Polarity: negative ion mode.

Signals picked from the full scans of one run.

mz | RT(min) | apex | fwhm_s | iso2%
703.008 | 1.89 | 1.1e1 | 5 | -
128.038 | 1.89 | 9.7e0 | 3 | -
600.105 | 1.89 | 7.1e0 | 5 | -
119.051 | 1.89 | 6.1e0 | 5 | -
635.113 | 1.90 | 3.0e1 | 4 | -
117.021 | 1.90 | 2.3e1 | 4 | -
540.051 | 1.90 | 2.2e1 | 3 | -
116.928 | 1.90 | 1.5e1 | 3 | -
232.998 | 1.90 | 9.1e0 | 4 | -
160.897 | 1.90 | 7.5e0 | 4 | -
554.066 | 1.91 | 6.4e0 | 4 | -
326.112 | 1.92 | 5.1e1 | 4 | -
183.017 | 1.92 | 1.5e1 | 11 | -
113.024 | 1.92 | 6.1e0 | 10 | -
565.050 | 1.94 | 2.2e1 | 9 | -
341.106 | 1.94 | 1.7e1 | 2 | -
779.214 | 1.95 | 3.9e1 | 6 | -
646.189 | 1.95 | 2.7e1 | 4 | -
178.847 | 1.95 | 4.4e0 | 4 | -
178.053 | 1.96 | 4.7e1 | 4 | -
102.951 | 1.96 | 1.3e1 | 6 | -
516.177 | 1.97 | 4.9e1 | 4 | -
665.081 | 1.97 | 2.7e1 | 4 | -
130.088 | 1.97 | 2.2e1 | 4 | -
394.026 | 1.97 | 7.1e0 | 4 | -
131.091 | 1.97 | 6.1e0 | 3 | -
740.283 | 1.97 | 4.1e0 | 2 | -
633.118 | 1.98 | 5.1e0 | 4 | -
668.114 | 1.99 | 1.8e1 | 4 | -
817.144 | 1.99 | 8.1e0 | 4 | -
116.928 | 2.00 | 1.7e1 | 5 | -
492.021 | 2.00 | 1.4e1 | 4 | -
698.116 | 2.00 | 1.2e1 | 3 | -
452.400 | 2.00 | 2.0e1 | 3 | -
700.132 | 2.00 | 1.2e1 | 4 | -
1160.845 | 2.00 | 1.1e1 | 4 | -
132.875 | 2.00 | 1.1e1 | 9 | -
162.892 | 2.00 | 1.0e1 | 4 | -
152.902 | 2.01 | 2.6e1 | 5 | -
925.087 | 2.01 | 1.1e1 | 2 | -
